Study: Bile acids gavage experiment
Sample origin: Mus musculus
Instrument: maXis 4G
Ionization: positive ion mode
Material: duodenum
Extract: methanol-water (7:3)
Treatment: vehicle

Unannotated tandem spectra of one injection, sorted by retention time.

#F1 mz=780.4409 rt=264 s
mz,intensity
126.0209,3
182.0759,3
300.1546,2
337.2510,2
413.2335,3
460.2496,5
462.2664,18
463.2641,2
464.2489,2
478.2628,14
479.2675,4
480.1853,4
480.2759,100
481.2799,26
482.2755,12
484.2824,3
496.2690,43
497.2784,13
498.2851,36
499.2894,11
514.2822,59
515.2883,20
516.2933,23
517.2967,9
518.2900,3
531.3035,13
532.3173,7
533.3253,9
534.3250,3
535.3308,2
536.2637,16
537.2668,10
538.2804,13
539.2700,4
647.3343,4

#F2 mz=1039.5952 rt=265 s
mz,intensity
216.0570,6
462.2563,14
463.2696,7
478.2527,11
479.2607,6
480.2201,6
480.2757,88
481.2821,31
482.2688,10
496.2709,44
497.2716,17
498.2842,41
499.2782,10
514.2833,93
515.2839,27
516.2974,56
517.3067,10
518.3019,8
523.3217,7
531.3045,28
532.3162,11
533.3234,10
534.3135,11
536.2639,24
537.2684,12
538.2825,17
1027.4471,6
1027.5614,21
1028.5778,10
1029.5724,66
1030.5753,34
1031.5935,100
1032.5811,61
1033.5951,16
1034.5914,11
1036.5880,7

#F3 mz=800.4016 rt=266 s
mz,intensity
130.0867,6
132.0710,6
145.0967,6
148.0556,5
166.0842,5
187.0830,5
342.2370,9
356.2599,6
383.2035,6
413.2726,8
450.2793,6
460.2382,12
462.2663,35
463.2672,10
478.2634,12
480.2126,7
480.2727,100
481.2759,18
482.2776,10
496.2722,35
498.2853,27
499.2893,6
514.2820,35
515.2913,9
516.2869,12
517.2952,5
531.3172,9
533.3204,13
534.3189,7
536.2691,19
538.2756,19
538.8188,6
539.2689,6
542.3391,5
643.3303,5
657.3535,5

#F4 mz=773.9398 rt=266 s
mz,intensity
126.0225,3
335.2351,3
337.2506,4
353.2480,3
355.2587,3
460.2521,8
461.2534,2
462.2635,24
463.2678,8
464.2719,2
478.2591,20
479.2627,5
480.2757,100
481.2787,27
482.2791,8
483.2762,3
496.2699,47
497.2747,19
498.2860,20
499.2860,7
500.2867,3
514.2805,31
515.2867,8
516.2955,12
517.3035,3

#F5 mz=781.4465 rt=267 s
mz,intensity
127.0250,3
263.1386,7
326.2203,3
335.2052,3
335.2332,4
337.2577,3
355.2424,4
356.2648,3
461.2518,5
462.2635,21
463.2678,4
478.2596,15
479.2683,4
480.2756,100
481.2812,29
482.2829,8
496.2702,56
497.2776,13
498.2870,27
499.2879,7
500.2873,3
514.2821,59
515.2868,24
516.2938,26
517.2959,7
531.3076,16
532.3007,6
533.3205,12
534.3359,3
536.2635,39
537.2710,4
538.2131,4
538.2809,18
539.2785,5
540.2733,4
671.8004,3

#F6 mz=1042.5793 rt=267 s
mz,intensity
120.0648,6
199.1466,6
263.1425,6
294.1451,6
460.2468,7
462.2627,16
479.2649,6
480.2740,46
481.2746,28
482.2836,11
496.2696,42
497.2769,19
498.2856,37
514.2210,7
514.2827,100
515.2860,25
516.2975,40
517.2903,15
531.3066,35
532.2939,11
533.3088,15
533.3428,11
536.2013,10
536.2673,17
537.2752,11
538.2816,15
539.2778,7
1013.5770,6
1027.5590,24
1028.5591,9
1029.5787,64
1030.5909,26
1031.5862,55
1032.5948,27
1033.6039,17
1040.6305,6

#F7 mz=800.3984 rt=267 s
mz,intensity
104.0564,6
120.0799,10
167.1056,6
185.1694,6
227.1760,12
229.1545,13
244.1292,10
263.1390,11
279.1376,10
337.2530,13
342.2518,13
355.2642,10
460.2152,9
460.2460,10
461.2453,6
462.2625,28
463.2606,13
478.2595,19
480.2773,100
481.2811,11
482.2833,19
496.2718,48
497.2774,26
498.2832,20
499.2800,14
513.2837,8
514.2664,29
515.2783,15
516.2526,8
516.2970,10
531.3118,8
533.3328,6
536.2632,26
537.2717,10
538.2773,15
540.2722,6

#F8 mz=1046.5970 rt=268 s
mz,intensity
355.2696,4
460.2463,7
462.2636,19
463.2701,3
478.2617,13
479.2578,4
480.2755,100
481.2793,34
482.2790,5
496.0459,3
496.2710,65
497.2716,24
498.2301,3
498.2870,26
499.2870,6
500.2844,5
514.2810,73
515.2881,23
516.2916,25
517.2908,6
521.2728,3
531.3055,10
532.3129,9
533.2973,6
536.1973,4
536.2630,41
537.2682,9
538.2751,14
539.2905,6
910.4811,3
1013.5493,3
1027.5627,5
1029.5862,14
1030.5686,7
1031.5953,17
1032.6034,10

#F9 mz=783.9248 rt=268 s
mz,intensity
116.0691,7
120.0806,5
184.0723,5
187.1072,5
201.1306,5
229.1537,5
230.1541,4
245.1167,4
337.2489,4
355.2591,4
461.2566,4
462.2622,23
463.2669,5
478.2615,16
479.2577,8
480.2760,100
481.2760,47
482.2809,11
496.2733,69
497.2694,16
498.2837,47
499.2822,14
500.2941,6
514.2809,41
515.2840,11
516.2942,13
517.3079,12
518.2939,5
531.3031,10
532.3146,10
533.3164,9
536.2602,40
537.2621,12
538.2795,25
539.2822,13
540.2816,8

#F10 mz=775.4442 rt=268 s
mz,intensity
86.1008,3
120.0850,3
126.0228,4
215.1326,2
243.1257,2
336.2606,3
337.2539,3
460.2458,3
462.2650,19
463.2758,4
478.2619,15
479.2678,6
480.2750,100
481.2781,28
482.2832,6
496.2722,40
497.2696,11
498.2859,31
499.2891,8
500.3081,4
514.2769,20
515.2866,7
516.2982,15
517.2789,2

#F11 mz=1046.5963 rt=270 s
mz,intensity
217.1117,12
335.2306,8
462.2661,10
464.2807,8
478.2554,13
480.2761,62
481.2906,9
482.2739,10
496.2711,100
497.2746,35
498.2843,34
499.2932,8
514.2798,61
515.2802,28
516.2377,11
516.2969,46
517.2922,13
518.2944,10
531.3083,60
532.3138,14
533.2734,9
533.3232,27
534.3132,8
536.2674,29
537.2728,14
538.2832,11
1011.5533,25
1012.5563,12
1027.5907,11
1029.5726,34
1030.5964,20
1031.5850,50
1032.5654,13
1032.6202,14
1033.6074,13
1046.5967,8

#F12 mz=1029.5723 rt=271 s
mz,intensity
126.0231,4
460.2498,5
462.2661,12
478.2599,22
479.2651,4
480.2761,56
481.2782,12
482.2752,5
496.2721,100
497.2755,29
498.2834,25
499.2867,7
514.2830,31
515.2885,9
516.2960,8
517.2886,3
1009.5640,3
1011.5695,2
1029.5616,3
